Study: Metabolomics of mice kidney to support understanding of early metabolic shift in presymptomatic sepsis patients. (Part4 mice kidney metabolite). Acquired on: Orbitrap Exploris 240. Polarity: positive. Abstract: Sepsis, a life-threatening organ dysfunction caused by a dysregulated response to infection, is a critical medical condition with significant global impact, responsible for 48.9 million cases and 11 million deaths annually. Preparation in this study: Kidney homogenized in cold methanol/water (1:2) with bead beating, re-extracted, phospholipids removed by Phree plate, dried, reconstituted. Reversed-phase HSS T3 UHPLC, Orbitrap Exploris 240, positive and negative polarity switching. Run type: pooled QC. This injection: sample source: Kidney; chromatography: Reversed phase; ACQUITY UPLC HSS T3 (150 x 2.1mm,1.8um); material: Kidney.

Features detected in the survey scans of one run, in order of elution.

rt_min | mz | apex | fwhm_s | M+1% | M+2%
5.57 | 487.257 | 3.4e5 | 4 | 53 | -
5.57 | 407.209 | 3.3e5 | 3 | - | -
5.57 | 440.248 | 3.2e5 | 3 | - | -
5.57 | 389.238 | 3.0e5 | 3 | - | -
5.57 | 107.049 | 3.0e5 | 3 | - | -
5.57 | 331.198 | 2.5e5 | 3 | - | -
5.58 | 210.074 | 8.3e5 | 3 | - | -
5.58 | 375.224 | 7.6e5 | 3 | - | -
5.58 | 347.193 | 6.3e5 | 3 | - | -
5.58 | 247.111 | 5.9e5 | 11 | - | -
5.58 | 170.081 | 4.3e5 | 3 | - | -
5.58 | 349.154 | 4.3e5 | 3 | - | -
5.58 | 604.331 | 3.2e5 | 3 | 84 | -
5.58 | 354.214 | 3.1e5 | 3 | - | -
5.58 | 369.175 | 3.0e5 | 3 | - | -
5.58 | 549.154 | 2.7e5 | 3 | - | -
5.58 | 584.289 | 2.5e5 | 3 | - | -
5.58 | 353.170 | 2.5e5 | 3 | - | -
5.59 | 418.753 | 8.2e5 | 3 | 44 | -
5.59 | 246.145 | 6.0e5 | 4 | - | -
5.59 | 150.058 | 4.8e5 | 3 | - | -
5.59 | 271.109 | 4.5e5 | 3 | - | -
5.59 | 361.245 | 4.2e5 | 3 | - | -
5.59 | 158.081 | 2.8e5 | 2 | - | -
5.59 | 361.208 | 2.7e5 | 3 | - | -
5.60 | 643.391 | 1.4e6 | 3 | 73 | -
5.60 | 555.307 | 5.5e5 | 3 | 65 | -
5.60 | 384.772 | 4.6e5 | 3 | 38 | -
5.60 | 468.257 | 3.1e5 | 3 | - | -
5.60 | 194.067 | 2.3e5 | 3 | - | -
5.61 | 542.330 | 1.3e6 | 3 | 28 | -
5.61 | 288.192 | 9.3e5 | 3 | - | -
5.61 | 417.246 | 6.0e5 | 3 | 17 | -
5.61 | 429.264 | 5.8e5 | 3 | 88 | -
5.61 | 608.320 | 5.7e5 | 3 | 71 | -
5.61 | 300.217 | 4.1e5 | 3 | - | -
5.61 | 322.681 | 3.4e5 | 3 | - | -
5.61 | 345.224 | 2.9e5 | 3 | - | -
5.61 | 221.170 | 2.7e5 | 3 | - | -
5.61 | 509.306 | 2.4e5 | 2 | - | -
